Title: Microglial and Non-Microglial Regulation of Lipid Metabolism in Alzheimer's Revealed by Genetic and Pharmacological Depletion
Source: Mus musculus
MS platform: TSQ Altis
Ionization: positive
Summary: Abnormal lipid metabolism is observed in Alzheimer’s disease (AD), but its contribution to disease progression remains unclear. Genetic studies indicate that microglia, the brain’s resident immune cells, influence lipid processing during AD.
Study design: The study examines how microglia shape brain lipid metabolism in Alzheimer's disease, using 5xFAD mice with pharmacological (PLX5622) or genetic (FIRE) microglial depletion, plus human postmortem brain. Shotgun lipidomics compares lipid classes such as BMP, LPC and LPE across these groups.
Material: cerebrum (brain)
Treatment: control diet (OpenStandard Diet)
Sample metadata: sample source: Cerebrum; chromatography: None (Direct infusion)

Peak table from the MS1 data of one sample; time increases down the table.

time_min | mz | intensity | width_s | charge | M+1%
5.92 | 919.3 | 2.2e5 | 12 | - | -
5.92 | 990.2 | 2.2e5 | 22 | - | -
5.93 | 748.1 | 5.0e5 | 11 | 1 | 76
5.93 | 997.8 | 3.1e5 | 30 | - | -
5.93 | 984.7 | 2.7e5 | 38 | - | -
5.93 | 669.0 | 2.7e5 | 6 | - | -
5.93 | 828.1 | 2.6e5 | 8 | - | -
5.93 | 934.9 | 2.6e5 | 9 | - | -
5.93 | 936.9 | 2.6e5 | 10 | - | -
5.93 | 877.7 | 2.6e5 | 32 | 1 | 84
5.93 | 969.5 | 2.5e5 | 18 | - | -
5.93 | 941.4 | 2.3e5 | 16 | - | -
5.93 | 920.9 | 2.2e5 | 8 | - | -
5.93 | 962.9 | 2.1e5 | 8 | - | -
5.95 | 704.6 | 8.0e5 | 3 | - | -
5.95 | 970.0 | 5.1e5 | 18 | - | -
5.95 | 703.8 | 4.7e5 | 6 | - | -
5.95 | 733.7 | 3.9e5 | 6 | - | -
5.95 | 712.6 | 3.1e5 | 12 | - | -
5.95 | 967.8 | 2.7e5 | 59 | - | -
5.95 | 706.7 | 2.6e5 | 7 | - | -
5.95 | 653.3 | 2.6e5 | 14 | - | -
5.95 | 955.2 | 2.5e5 | 6 | 1 | 80
5.95 | 973.2 | 2.3e5 | 4 | - | -
5.96 | 645.5 | 9.4e5 | 10 | - | -
5.96 | 866.2 | 5.5e5 | 4 | - | -
5.96 | 897.7 | 3.4e5 | 14 | - | -
5.96 | 957.5 | 2.4e5 | 16 | - | -
5.97 | 618.5 | 5.3e5 | 6 | - | -
5.97 | 990.7 | 3.5e5 | 5 | - | -
5.97 | 641.5 | 2.2e5 | 36 | - | -
5.97 | 648.6 | 2.1e5 | 38 | - | -
5.99 | 862.6 | 3.1e5 | 56 | - | -
5.99 | 942.7 | 2.6e5 | 28 | - | -
5.99 | 867.6 | 2.5e5 | 330 | - | -
5.99 | 956.7 | 2.3e5 | 24 | - | -
5.99 | 677.6 | 2.1e5 | 22 | - | -
6.00 | 946.1 | 3.0e5 | 28 | - | -
6.00 | 884.0 | 2.8e5 | 21 | - | -
6.00 | 881.4 | 2.7e5 | 16 | - | -
